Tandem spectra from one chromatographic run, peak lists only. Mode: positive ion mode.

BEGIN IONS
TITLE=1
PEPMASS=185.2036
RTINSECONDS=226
121.0835 75
137.0845 131
139.0225 47
139.9905 64
141.0804 229
141.9014 999
144.0077 178
153.1138 56
154.9765 382
159.8892 433
161.8064 30
165.8657 131
167.0051 36
183.1157 62
END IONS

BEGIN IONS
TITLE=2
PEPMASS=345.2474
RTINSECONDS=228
168.9759 160
201.1633 181
218.0529 102
219.1441 98
251.8466 120
283.1362 105
307.1120 120
308.9933 383
309.9185 145
313.0928 658
314.1017 294
320.8357 116
325.2068 120
326.1429 128
327.0670 999
328.0654 394
333.9714 202
342.8490 108
END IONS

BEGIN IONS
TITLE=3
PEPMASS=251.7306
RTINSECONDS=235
117.0711 77
133.0565 80
138.9622 96
158.0100 83
160.0354 85
177.9897 173
205.1835 139
206.0903 999
207.0433 341
208.1483 73
209.0611 105
214.9794 85
221.1054 361
222.0473 74
223.9233 183
232.1255 523
233.0612 287
234.0026 77
END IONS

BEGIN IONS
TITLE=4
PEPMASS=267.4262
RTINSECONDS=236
147.0482 85
161.0992 173
163.0948 399
173.0448 140
175.1222 122
179.1107 53
187.0396 426
189.0144 109
191.0464 299
193.0487 55
205.0624 999
206.0925 90
207.0432 783
208.0094 58
223.0524 802
225.0298 72
249.0595 793
250.0811 80
END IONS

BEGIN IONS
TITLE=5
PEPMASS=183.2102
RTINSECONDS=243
122.0843 326
138.9644 157
141.0272 286
141.9807 999
145.1145 76
149.0527 333
153.0929 218
159.9383 330
163.0841 258
163.8919 63
END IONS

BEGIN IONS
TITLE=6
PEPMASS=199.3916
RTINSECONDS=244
100.0790 337
102.9722 171
109.0257 150
119.0828 202
121.0044 459
123.0751 665
125.1100 999
139.0529 207
140.1470 163
149.0292 452
151.0755 728
153.0441 539
166.9169 168
167.1442 236
169.0722 274
179.1649 723
180.0680 168
181.1125 154
END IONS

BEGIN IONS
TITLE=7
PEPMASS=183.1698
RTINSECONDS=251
107.0842 745
109.0840 999
123.0776 336
126.8343 427
139.1152 248
149.1456 86
153.0531 609
154.8378 474
162.1454 84
163.9007 788
164.1977 111
164.9908 452
END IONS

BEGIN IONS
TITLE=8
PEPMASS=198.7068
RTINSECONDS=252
100.0389 649
123.0832 196
124.8969 638
137.0844 244
158.8809 524
158.9816 130
169.1607 701
170.2091 150
176.8348 122
179.1340 999
196.8020 92
END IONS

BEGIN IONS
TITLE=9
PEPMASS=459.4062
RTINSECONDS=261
251.1041 999
325.0117 444
348.1334 391
352.9929 339
371.1203 344
392.2689 327
409.9908 375
412.1220 416
412.9875 406
413.9804 347
424.1390 555
430.2168 828
433.3405 397
438.1469 469
440.1815 492
441.1054 658
442.2248 446
443.2486 329
END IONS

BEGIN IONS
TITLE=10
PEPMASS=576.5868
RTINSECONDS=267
178.0886 39
183.1038 270
211.1177 247
211.2578 38
212.1477 55
223.0885 39
251.0766 499
252.0795 85
326.1553 778
327.1854 128
348.1716 31
392.2439 64
433.1866 58
439.2532 126
461.2148 999
462.2663 270
558.3021 47
561.2965 48
END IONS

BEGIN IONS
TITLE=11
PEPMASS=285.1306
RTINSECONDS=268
139.0527 92
167.0675 85
169.1160 126
183.0453 999
184.0861 95
195.0381 634
196.1014 82
197.0581 351
205.0278 34
207.0881 218
221.0538 81
223.1003 55
225.0870 775
226.0567 79
239.0506 47
249.0533 72
267.0716 459
268.1001 41
END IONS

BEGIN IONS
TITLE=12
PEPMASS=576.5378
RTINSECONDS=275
178.1014 53
183.1685 176
211.0742 362
212.0517 82
223.0921 123
251.1164 554
252.1291 88
307.0802 56
325.7469 61
326.1568 926
327.1759 125
392.2290 92
434.2702 74
439.2484 120
443.1545 85
461.2505 999
462.2510 278
558.0509 58
END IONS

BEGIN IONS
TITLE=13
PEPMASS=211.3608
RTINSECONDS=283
109.1274 58
113.0124 33
119.0637 20
123.0183 27
135.0907 38
150.9812 57
162.9299 26
165.0811 379
167.0800 825
168.0368 43
169.0517 27
186.9592 22
191.1641 28
193.0633 999
END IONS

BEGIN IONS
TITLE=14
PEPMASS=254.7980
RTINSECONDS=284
111.1454 48
127.0600 50
161.1073 65
163.1003 46
177.0964 432
189.1947 56
191.0871 48
193.0283 101
195.0445 239
199.1589 59
205.0848 423
210.0690 48
211.0894 214
217.1390 191
219.0699 385
235.1207 999
236.1899 125
237.1033 213
END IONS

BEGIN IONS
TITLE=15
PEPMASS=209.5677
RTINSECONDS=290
147.1778 229
151.0946 470
165.9585 195
167.0417 999
175.9594 246
190.0219 148
191.1055 22
END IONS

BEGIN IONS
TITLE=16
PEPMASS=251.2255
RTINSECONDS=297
111.1191 22
139.0313 26
141.0914 53
163.1127 30
175.0675 64
189.1009 120
207.0970 999
208.1051 120
209.0827 543
217.0544 37
219.0628 56
231.0588 24
233.1383 47
END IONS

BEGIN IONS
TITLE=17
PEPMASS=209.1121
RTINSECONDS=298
114.0638 80
119.0432 53
131.0963 272
133.0753 90
147.0803 160
148.0394 378
149.1057 87
151.0987 60
161.0524 244
162.1252 49
163.1033 389
164.1076 48
165.0904 594
175.0403 999
176.0631 54
177.1429 69
179.1150 335
189.0659 505
END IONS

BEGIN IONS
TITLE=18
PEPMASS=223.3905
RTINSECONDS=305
119.1498 34
135.0740 21
145.1041 58
147.1128 139
153.0842 26
163.1015 30
173.0796 90
177.1098 101
179.1135 290
181.0887 36
191.0421 167
201.1142 20
205.0730 999
206.0509 67
END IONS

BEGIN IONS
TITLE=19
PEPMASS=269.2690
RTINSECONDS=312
111.1249 117
133.1333 59
139.0654 61
141.0852 305
149.0364 108
165.0686 223
173.0638 63
174.0348 69
179.1264 94
181.0634 146
205.0827 79
207.0321 611
209.1345 646
219.0966 212
225.1038 483
226.0252 60
233.0953 460
251.1066 999
END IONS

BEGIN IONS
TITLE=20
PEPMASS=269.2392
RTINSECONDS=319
139.0618 95
141.0463 275
165.0811 114
175.1053 85
179.0795 72
181.1289 71
183.0918 149
185.0811 563
195.1107 84
205.0790 137
207.0599 389
209.1146 578
219.0867 137
223.0973 161
225.0818 269
233.0789 199
249.0737 78
251.0770 999
END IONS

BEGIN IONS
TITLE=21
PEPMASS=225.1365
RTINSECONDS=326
121.1087 76
137.0900 29
147.1039 43
149.1692 41
151.0950 55
165.1234 51
175.0853 103
177.1374 22
179.1153 171
181.1102 56
189.1258 50
191.0376 22
193.0869 61
205.0338 138
207.0966 999
END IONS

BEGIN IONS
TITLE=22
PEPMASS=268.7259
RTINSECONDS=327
139.0837 277
141.0585 206
165.1091 138
167.0603 225
177.1110 64
181.0840 103
185.0564 85
195.0395 167
205.0305 78
207.0676 624
209.0814 488
219.0988 125
224.0484 140
225.1184 999
226.1101 116
233.1169 132
249.1060 162
251.0537 668
END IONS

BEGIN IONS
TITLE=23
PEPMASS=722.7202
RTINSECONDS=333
378.3440 43
380.2498 60
396.2790 85
398.3185 92
412.2498 35
414.3311 353
415.3340 89
416.3279 108
574.2606 37
576.3539 999
577.2786 256
577.4189 55
578.2916 403
579.3036 36
659.0482 29
704.4125 114
705.4625 38
720.3602 117
END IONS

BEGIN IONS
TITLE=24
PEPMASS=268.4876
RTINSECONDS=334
111.0900 133
139.0362 155
141.0606 302
165.0798 185
177.0986 114
181.0830 133
191.0886 141
193.0587 159
195.0154 111
205.0873 132
207.0497 712
209.0781 592
219.0947 325
225.0715 537
233.0802 323
237.1057 143
249.0394 112
251.0818 999
END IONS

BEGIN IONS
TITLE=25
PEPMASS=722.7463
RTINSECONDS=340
366.3479 24
378.2973 54
394.2998 36
396.2745 49
412.3417 23
414.3170 459
415.3176 122
416.3867 31
576.3287 999
577.2756 348
578.3320 106
677.1273 37
704.3994 238
705.4151 151
706.3157 28
711.2743 23
720.4123 75
END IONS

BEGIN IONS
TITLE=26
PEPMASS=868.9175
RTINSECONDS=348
380.3323 41
381.3549 25
398.3597 592
399.3203 145
400.3698 28
560.3578 54
561.3802 44
706.4399 999
707.4161 391
708.4219 85
722.4128 847
722.7582 26
723.4044 402
724.4195 96
END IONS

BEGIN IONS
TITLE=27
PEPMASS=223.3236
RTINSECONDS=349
146.1328 30
151.1489 34
153.0531 21
177.0541 40
179.0526 62
181.0657 999
191.0510 39
193.0040 54
205.0550 129
END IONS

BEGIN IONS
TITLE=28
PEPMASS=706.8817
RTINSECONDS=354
380.3138 34
398.3050 189
399.3274 120
560.3383 999
561.3248 443
562.2877 44
END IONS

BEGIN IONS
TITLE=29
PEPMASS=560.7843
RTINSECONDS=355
253.2111 92
291.0023 151
338.8656 33
339.2592 49
367.2131 80
368.2408 36
380.2440 88
381.1693 145
398.3299 999
399.3108 105
399.4745 68
440.3034 31
523.1825 24
535.2416 65
544.4908 50
END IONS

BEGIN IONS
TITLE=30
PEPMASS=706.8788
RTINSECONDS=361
380.3404 48
398.3348 373
399.3083 93
399.4697 21
560.3543 999
561.3629 385
562.3323 72
END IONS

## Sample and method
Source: Fungi
Acquired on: amaZon X
Preparation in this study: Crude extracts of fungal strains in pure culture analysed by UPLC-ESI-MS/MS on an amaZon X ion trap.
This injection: method: UPLC-ESI-MS/MS, amaZon X; setting: root endosphere isolate; material: crude extract of pure fungal culture
Study: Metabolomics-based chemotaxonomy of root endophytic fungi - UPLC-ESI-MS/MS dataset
